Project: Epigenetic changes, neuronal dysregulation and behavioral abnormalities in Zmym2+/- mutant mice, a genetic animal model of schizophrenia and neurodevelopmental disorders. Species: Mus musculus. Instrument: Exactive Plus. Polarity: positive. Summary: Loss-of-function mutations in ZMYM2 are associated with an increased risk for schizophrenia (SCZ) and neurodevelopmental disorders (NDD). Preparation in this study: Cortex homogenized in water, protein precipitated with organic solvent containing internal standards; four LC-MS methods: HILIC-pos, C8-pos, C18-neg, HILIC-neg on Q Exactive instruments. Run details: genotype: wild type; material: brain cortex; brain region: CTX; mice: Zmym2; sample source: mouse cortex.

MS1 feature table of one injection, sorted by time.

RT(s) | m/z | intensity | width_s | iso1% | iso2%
348 | 334.310 | 3.1e5 | 7 | 22 | -
348 | 356.292 | 1.8e5 | 6 | - | -
348 | 406.329 | 1.3e5 | 3 | 26 | -
348 | 492.324 | 1.5e5 | 3 | 32 | -
348 | 475.298 | 1.1e5 | 3 | 38 | -
348 | 315.289 | 1.9e5 | 7 | - | -
348 | 297.082 | 1.3e5 | 4 | - | -
349 | 550.354 | 1.3e5 | 8 | 38 | -
349 | 455.335 | 1.3e5 | 4 | - | -
350 | 257.248 | 8.7e4 | 5 | - | -
351 | 402.358 | 1.7e5 | 10 | 24 | -
351 | 393.298 | 2.0e5 | 4 | - | -
351 | 385.331 | 1.6e5 | 5 | 23 | 17
351 | 739.606 | 5.3e5 | 3 | 46 | 14
351 | 711.575 | 1.8e5 | 4 | 48 | 19
351 | 466.276 | 8.1e4 | 3 | - | -
351 | 390.358 | 3.5e5 | 4 | - | -
351 | 376.342 | 3.1e5 | 3 | - | -
351 | 388.342 | 2.9e5 | 4 | 28 | -
351 | 456.441 | 1.8e5 | 3 | 31 | -
351 | 399.347 | 1.3e5 | 4 | - | -
352 | 518.406 | 1.4e5 | 4 | 43 | -
352 | 565.365 | 7.4e4 | 3 | - | -
353 | 434.170 | 1.8e5 | 5 | - | -
353 | 321.210 | 1.3e5 | 3 | - | -
353 | 327.227 | 1.6e5 | 3 | 23 | -
353 | 374.305 | 9.1e4 | 3 | - | -
353 | 389.198 | 8.5e4 | 4 | - | -
353 | 252.045 | 2.4e5 | 27 | 15 | -
353 | 395.214 | 7.6e4 | 4 | - | -
354 | 494.173 | 2.2e5 | 3 | 38 | 23
354 | 445.120 | 1.5e5 | 3 | 40 | 29
354 | 339.287 | 6.2e5 | 2 | 18 | -
354 | 552.370 | 9.7e4 | 2 | 34 | -
354 | 488.311 | 8.4e4 | 3 | - | -
355 | 554.176 | 5.7e5 | 3 | 54 | 32
355 | 365.302 | 3.5e5 | 2 | 26 | -
355 | 332.291 | 2.2e5 | 3 | 21 | -
355 | 711.574 | 2.9e5 | 2 | 54 | -
355 | 371.101 | 2.7e5 | 3 | 27 | -
356 | 534.262 | 1.6e5 | 1 | - | -
356 | 358.331 | 1.1e5 | 2 | - | -
356 | 743.543 | 8.5e4 | 1 | - | -
356 | 426.394 | 8.4e4 | 1 | - | -
356 | 330.300 | 9.8e4 | 1 | - | -
356 | 509.420 | 8.6e4 | 16 | - | -
356 | 493.311 | 4.0e5 | 7 | - | -
356 | 525.271 | 3.1e5 | 1 | - | -
356 | 551.252 | 2.8e5 | 1 | - | -
356 | 244.264 | 2.6e5 | 36 | - | -
356 | 690.599 | 2.6e5 | 1 | - | -
356 | 460.257 | 2.4e5 | 1 | - | -
356 | 470.420 | 1.4e5 | 17 | - | -
356 | 401.342 | 1.1e5 | 1 | - | -
357 | 903.542 | 2.2e5 | 1 | - | -
357 | 458.419 | 2.2e5 | 2 | - | -
357 | 379.319 | 1.7e5 | 1 | - | -
357 | 457.283 | 6.5e5 | 6 | - | -
357 | 584.489 | 2.5e5 | 2 | - | -
357 | 327.290 | 2.2e5 | 1 | - | -
357 | 654.530 | 1.8e5 | 2 | - | -
357 | 402.338 | 5.9e5 | 5 | - | -
357 | 399.269 | 4.1e5 | 6 | - | -
357 | 526.447 | 4.0e5 | 9 | - | -
357 | 450.288 | 3.8e5 | 5 | - | -
358 | 769.574 | 6.1e5 | 3 | 41 | -
358 | 458.287 | 2.5e5 | 5 | - | -
358 | 317.305 | 2.3e5 | 5 | - | -
358 | 298.310 | 2.2e5 | 2 | - | -
359 | 824.583 | 5.6e5 | 4 | 42 | -
359 | 815.592 | 4.5e5 | 3 | - | -
359 | 416.353 | 3.9e5 | 5 | - | -
359 | 512.431 | 3.2e5 | 7 | - | -
359 | 358.368 | 2.7e5 | 41 | - | -
359 | 483.404 | 2.6e5 | 3 | - | -
359 | 610.504 | 2.2e5 | 2 | - | -
359 | 640.514 | 1.9e5 | 3 | - | -
359 | 511.255 | 3.5e5 | 6 | - | -
359 | 540.462 | 3.2e5 | 6 | - | -
359 | 458.420 | 2.5e5 | 2 | - | -
359 | 278.233 | 2.3e5 | 23 | - | -
359 | 746.594 | 1.9e5 | 3 | - | -
360 | 570.473 | 2.0e5 | 3 | - | -
360 | 402.358 | 1.5e5 | 3 | - | -
360 | 467.278 | 4.5e5 | 7 | - | -
360 | 469.389 | 2.1e5 | 3 | - | -
360 | 239.237 | 1.2e5 | 2 | - | -
360 | 460.258 | 4.1e5 | 1 | - | -
360 | 534.262 | 2.1e5 | 3 | - | -
360 | 302.269 | 1.9e5 | 3 | - | -
360 | 391.318 | 1.5e5 | 3 | - | -
360 | 765.603 | 1.2e5 | 2 | - | -
361 | 381.337 | 2.1e5 | 4 | - | -
361 | 343.285 | 1.3e5 | 3 | - | -
361 | 351.326 | 1.1e5 | 2 | - | -
361 | 383.352 | 2.1e5 | 3 | - | -
361 | 582.473 | 1.3e5 | 8 | - | -
361 | 246.206 | 1.2e5 | 43 | - | -
361 | 381.330 | 2.7e5 | 4 | - | -
361 | 369.336 | 2.3e5 | 5 | - | -
361 | 428.373 | 1.5e5 | 6 | - | -
361 | 419.349 | 1.4e5 | 2 | - | -
361 | 286.310 | 1.1e5 | 2 | - | -
361 | 554.442 | 1.0e5 | 14 | - | -
361 | 300.290 | 9.7e4 | 4 | - | -
361 | 381.277 | 6.1e5 | 4 | - | -
361 | 426.366 | 1.7e5 | 3 | - | -
361 | 241.216 | 7.9e4 | 5 | - | -
361 | 379.320 | 7.5e4 | 5 | - | -
362 | 382.326 | 1.4e5 | 3 | - | -
362 | 376.310 | 1.3e5 | 2 | - | -
362 | 545.235 | 1.3e5 | 4 | - | -
362 | 386.398 | 1.2e5 | 3 | - | -
362 | 561.299 | 1.1e5 | 2 | - | -
362 | 494.314 | 1.1e5 | 2 | - | -
362 | 297.279 | 1.1e5 | 2 | - | -
362 | 370.295 | 1.0e5 | 7 | - | -
362 | 371.101 | 7.9e4 | 4 | - | -
362 | 364.256 | 2.5e5 | 15 | - | -
362 | 442.388 | 2.4e5 | 4 | - | -
362 | 472.399 | 1.4e5 | 4 | - | -
362 | 458.384 | 8.1e4 | 6 | - | -
362 | 425.362 | 5.7e5 | 4 | - | -
362 | 407.352 | 2.4e5 | 3 | - | -
362 | 500.431 | 1.5e5 | 26 | - | -
362 | 531.403 | 9.6e4 | 3 | - | -
362 | 456.404 | 2.8e5 | 3 | - | -
362 | 447.345 | 2.8e5 | 4 | - | -
362 | 421.332 | 1.1e5 | 10 | - | -
362 | 434.170 | 1.0e5 | 37 | - | -
362 | 696.540 | 8.2e4 | 2 | - | -
363 | 483.404 | 1.1e5 | 25 | - | -
363 | 624.520 | 1.1e5 | 48 | - | -
363 | 443.392 | 8.5e4 | 2 | - | -
363 | 487.418 | 8.1e4 | 2 | - | -
363 | 711.574 | 2.9e5 | 8 | - | -
363 | 389.341 | 1.1e5 | 3 | - | -
363 | 477.355 | 8.7e4 | 4 | - | -
363 | 652.514 | 8.3e4 | 3 | - | -
363 | 555.481 | 8.2e4 | 1 | - | -
363 | 514.410 | 7.2e4 | 3 | - | -
363 | 437.362 | 7.6e4 | 6 | - | -
363 | 526.411 | 7.2e4 | 3 | - | -
364 | 401.341 | 5.4e5 | 3 | 29 | -
364 | 781.631 | 1.3e5 | 3 | 50 | -
364 | 423.323 | 9.5e4 | 3 | - | -
364 | 405.334 | 9.5e4 | 4 | - | -
364 | 381.258 | 8.0e4 | 3 | - | -
365 | 430.889 | 7.1e4 | 33 | - | -
365 | 331.321 | 1.1e5 | 4 | - | -
365 | 348.347 | 8.3e4 | 3 | - | -
366 | 392.374 | 9.6e4 | 3 | - | -
368 | 771.575 | 5.7e5 | 3 | 49 | 15
368 | 342.336 | 7.8e4 | 4 | - | -
368 | 279.159 | 2.6e5 | 5 | 19 | -
368 | 449.337 | 3.9e5 | 4 | 30 | -
368 | 626.349 | 2.0e5 | 4 | 40 | -
369 | 429.240 | 2.6e5 | 4 | 30 | -
369 | 394.295 | 1.3e5 | 10 | 26 | -
369 | 803.543 | 8.5e4 | 2 | 51 | -
369 | 409.293 | 7.3e4 | 5 | - | -
370 | 367.368 | 4.2e5 | 3 | 26 | -
370 | 319.300 | 1.5e5 | 3 | 22 | -
370 | 416.374 | 1.7e5 | 13 | - | -
370 | 497.420 | 1.3e5 | 21 | - | -
370 | 374.282 | 7.8e4 | 3 | - | -
371 | 407.313 | 1.5e5 | 5 | - | -
371 | 552.403 | 9.5e4 | 3 | - | -
371 | 369.241 | 9.4e4 | 27 | - | -
373 | 566.349 | 1.4e5 | 27 | 34 | -
373 | 385.235 | 2.4e5 | 32 | 27 | -
373 | 367.319 | 1.3e5 | 3 | 25 | -
374 | 388.342 | 5.1e5 | 4 | 26 | -
374 | 356.352 | 9.9e4 | 8 | - | -
374 | 429.368 | 7.9e4 | 3 | - | -
374 | 402.358 | 7.0e5 | 4 | 27 | -
374 | 259.190 | 9.6e4 | 4 | - | -
375 | 351.287 | 1.5e5 | 4 | 25 | -
376 | 401.342 | 1.6e5 | 5 | 27 | -
376 | 369.352 | 1.5e5 | 3 | 26 | -
376 | 423.324 | 7.2e4 | 5 | - | -
376 | 346.308 | 8.4e4 | 4 | - | -
377 | 324.326 | 2.5e5 | 4 | 19 | -
378 | 373.332 | 1.6e5 | 3 | 23 | -
378 | 337.271 | 7.6e4 | 31 | - | -
378 | 389.362 | 7.5e4 | 3 | - | -
378 | 395.313 | 7.2e5 | 3 | 21 | -
378 | 367.336 | 9.3e4 | 4 | - | -
378 | 421.334 | 7.3e4 | 12 | - | -
380 | 312.326 | 1.2e5 | 5 | 27 | -
380 | 548.427 | 8.1e4 | 6 | 72 | -
380 | 422.397 | 7.1e4 | 5 | - | -
380 | 468.390 | 1.0e5 | 4 | - | -
381 | 467.387 | 1.5e5 | 3 | - | -
381 | 427.355 | 1.4e5 | 3 | 30 | -
381 | 397.347 | 9.3e4 | 4 | - | -
381 | 464.387 | 8.3e4 | 3 | - | -
381 | 437.339 | 1.6e5 | 3 | 34 | -
382 | 427.282 | 1.1e5 | 11 | 28 | -
382 | 440.383 | 1.0e5 | 4 | - | -
